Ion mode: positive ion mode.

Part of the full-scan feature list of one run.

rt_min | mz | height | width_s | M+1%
18.53 | 114.081 | 1.1e1 | 3 | -
18.53 | 111.026 | 7.6e0 | 2 | -
18.54 | 193.928 | 2.8e1 | 3 | -
18.54 | 139.030 | 1.0e1 | 4 | -
18.54 | 141.890 | 5.1e0 | 7 | -
18.55 | 137.962 | 6.0e0 | 8 | -
18.55 | 101.043 | 5.1e0 | 4 | -
18.55 | 108.963 | 4.2e0 | 4 | -
18.55 | 116.972 | 4.1e0 | 4 | -
18.57 | 210.936 | 4.1e0 | 5 | -
18.58 | 130.967 | 5.8e1 | 6 | -
18.58 | 112.957 | 8.1e0 | 5 | -
18.59 | 114.965 | 1.5e1 | 4 | -
18.60 | 186.956 | 2.9e1 | 4 | -
18.60 | 102.080 | 5.1e0 | 6 | -
18.60 | 109.956 | 2.0e0 | 5 | -
18.60 | 145.927 | 2.0e1 | 4 | -
18.62 | 560.681 | 5.1e0 | 2 | -
18.63 | 142.973 | 2.3e1 | 9 | -
18.63 | 100.505 | 4.1e0 | 4 | -
18.64 | 118.943 | 5.2e1 | 4 | -
18.64 | 115.987 | 6.1e0 | 3 | -
18.65 | 159.974 | 2.4e1 | 4 | -
18.65 | 157.977 | 2.0e0 | 2 | -
18.65 | 117.945 | 3.1e1 | 4 | -
18.65 | 154.995 | 1.3e1 | 4 | -
18.65 | 144.973 | 7.1e0 | 4 | -
18.67 | 143.963 | 3.0e1 | 11 | -
18.67 | 146.943 | 2.1e1 | 5 | -
18.67 | 182.974 | 1.9e1 | 7 | -
18.67 | 149.035 | 7.9e0 | 4 | -
18.67 | 420.815 | 4.1e0 | 8 | -
18.68 | 136.960 | 4.1e0 | 3 | -
18.69 | 115.967 | 6.1e0 | 4 | -
18.69 | 200.987 | 4.1e0 | 4 | -
18.69 | 236.969 | 3.1e0 | 5 | -
18.70 | 470.807 | 3.0e0 | 4 | -
18.71 | 287.883 | 5.7e0 | 4 | -
18.71 | 185.008 | 9.1e0 | 2 | -
18.72 | 154.991 | 9.5e0 | 2 | -
18.73 | 128.954 | 4.4e1 | 10 | -
18.73 | 139.968 | 2.3e1 | 15 | -
18.74 | 140.974 | 5.1e0 | 4 | -
18.75 | 130.968 | 4.0e1 | 10 | -
18.75 | 102.091 | 6.1e0 | 3 | -
18.76 | 146.933 | 1.2e1 | 4 | -
18.76 | 416.745 | 3.0e0 | 5 | -
18.76 | 338.842 | 1.1e1 | 4 | -
18.77 | 145.928 | 2.5e1 | 7 | -
18.77 | 111.033 | 6.1e0 | 4 | -
18.78 | 111.966 | 9.9e0 | 4 | -
18.78 | 179.065 | 3.0e0 | 2 | -
18.79 | 186.958 | 3.0e1 | 12 | -
18.81 | 156.969 | 6.1e0 | 4 | -
18.81 | 170.906 | 3.0e0 | 4 | -
18.82 | 193.927 | 1.8e1 | 6 | -
18.82 | 182.971 | 1.7e1 | 6 | -
18.82 | 101.965 | 3.0e0 | 5 | -
18.82 | 287.819 | 2.0e0 | 4 | -
18.83 | 117.935 | 4.0e1 | 6 | -
18.86 | 158.962 | 6.3e1 | 4 | -
18.88 | 146.942 | 1.5e1 | 3 | -
18.88 | 217.872 | 4.1e0 | 6 | -
18.89 | 131.929 | 7.1e0 | 5 | -
18.89 | 310.831 | 4.1e0 | 7 | -
18.91 | 101.043 | 4.1e0 | 4 | -
18.92 | 107.963 | 1.6e1 | 4 | -
18.92 | 193.924 | 1.5e1 | 4 | -
18.92 | 129.041 | 5.1e0 | 5 | -
18.92 | 524.698 | 2.0e0 | 4 | -
18.93 | 142.972 | 1.3e1 | 4 | -
18.94 | 453.808 | 8.1e0 | 7 | -
18.98 | 148.993 | 3.0e0 | 4 | -
19.00 | 130.967 | 3.9e1 | 3 | -
19.01 | 114.076 | 9.1e0 | 6 | -
19.01 | 310.844 | 6.1e0 | 4 | -
19.02 | 111.032 | 1.0e1 | 4 | -
19.02 | 291.840 | 3.0e0 | 4 | -
19.04 | 114.973 | 1.0e1 | 7 | -
19.04 | 165.085 | 3.0e0 | 6 | -
19.04 | 149.954 | 1.0e1 | 4 | -
19.05 | 158.964 | 6.6e1 | 7 | -
19.05 | 145.938 | 4.3e1 | 4 | -
19.05 | 163.943 | 1.4e1 | 4 | -
19.05 | 125.963 | 3.0e0 | 5 | -
19.06 | 119.054 | 3.0e0 | 4 | -
19.08 | 117.932 | 2.4e1 | 4 | -
19.08 | 142.964 | 1.2e1 | 5 | -
19.09 | 100.924 | 6.1e0 | 5 | -
19.10 | 423.757 | 3.0e0 | 4 | -
19.10 | 147.071 | 2.0e0 | 5 | -
19.11 | 139.968 | 1.3e1 | 7 | -
19.11 | 271.875 | 2.0e0 | 4 | -
19.12 | 128.031 | 3.0e0 | 6 | -
19.13 | 105.934 | 3.0e0 | 5 | -
19.14 | 139.030 | 1.2e1 | 8 | -
19.14 | 241.904 | 6.1e0 | 5 | -
19.15 | 151.963 | 6.1e0 | 4 | -
19.16 | 146.942 | 1.5e1 | 4 | -
19.16 | 114.079 | 1.0e1 | 3 | -
